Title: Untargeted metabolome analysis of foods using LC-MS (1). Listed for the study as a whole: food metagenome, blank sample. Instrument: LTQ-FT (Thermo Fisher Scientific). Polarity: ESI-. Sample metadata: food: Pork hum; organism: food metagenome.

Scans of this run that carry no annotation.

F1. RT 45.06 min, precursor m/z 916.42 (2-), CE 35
737.47=1099, 746.47=2115, 786.38=1525, 849.46=618, 858.48=10000, 867.52=9722, 898.37=1320, 1364.65=465

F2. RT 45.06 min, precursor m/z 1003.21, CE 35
737.56=669, 741.75=784, 793.17=735, 834.04=540, 846.67=636, 857.11=1545, 867.69=1136, 888.24=1328, 916.90=499, 923.03=638,
928.83=1436, 941.46=1404, 953.21=1626, 958.37=1261, 962.13=558, 964.27=1482, 971.53=9497, 972.78=518, 976.07=462, 980.93=10000,
981.79=1029, 984.54=7690, 985.27=3108, 986.66=747, 987.56=1388, 988.71=873, 991.32=436

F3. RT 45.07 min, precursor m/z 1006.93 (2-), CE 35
949.58=603, 975.69=546, 980.34=2255, 981.18=734, 984.32=804, 988.94=10000, 989.54=6401, 991.74=668

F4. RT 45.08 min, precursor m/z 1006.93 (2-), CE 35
976.05=500, 980.39=2040, 981.09=555, 984.56=592, 988.95=6523, 989.55=10000

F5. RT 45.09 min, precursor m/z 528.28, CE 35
226.25=617, 227.10=10000, 243.18=694, 300.22=4211, 313.27=880, 357.26=1545, 374.28=479, 397.31=511, 471.44=3696, 510.26=705

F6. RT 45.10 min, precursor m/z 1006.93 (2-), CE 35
976.19=507, 980.41=1338, 981.07=931, 988.97=4861, 989.59=10000

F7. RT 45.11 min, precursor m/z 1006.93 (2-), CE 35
966.91=417, 980.34=1615, 989.14=10000

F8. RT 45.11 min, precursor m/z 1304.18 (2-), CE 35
1273.34=1172, 1282.28=10000

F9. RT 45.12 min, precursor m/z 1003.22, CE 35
525.92=1248, 738.59=1246, 766.54=2346, 778.79=1230, 816.34=2397, 823.61=1743, 847.71=1227, 852.01=1548, 856.02=5015, 871.11=1052,
911.10=2683, 942.13=2188, 947.89=2275, 957.04=1562, 958.54=1958, 959.45=1262, 962.54=3450, 966.43=1335, 967.51=1140, 972.26=5469,
973.19=3704, 973.93=1046, 975.91=2900, 978.70=1287, 980.82=5288, 984.93=10000, 985.60=7036, 987.52=1343

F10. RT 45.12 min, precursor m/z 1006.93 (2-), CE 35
949.84=416, 980.37=705, 981.13=1934, 989.33=10000, 990.01=6807

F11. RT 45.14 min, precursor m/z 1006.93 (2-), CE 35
980.37=1282, 980.98=564, 989.28=10000, 989.98=2318

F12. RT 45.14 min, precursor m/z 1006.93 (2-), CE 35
980.41=1362, 989.15=10000
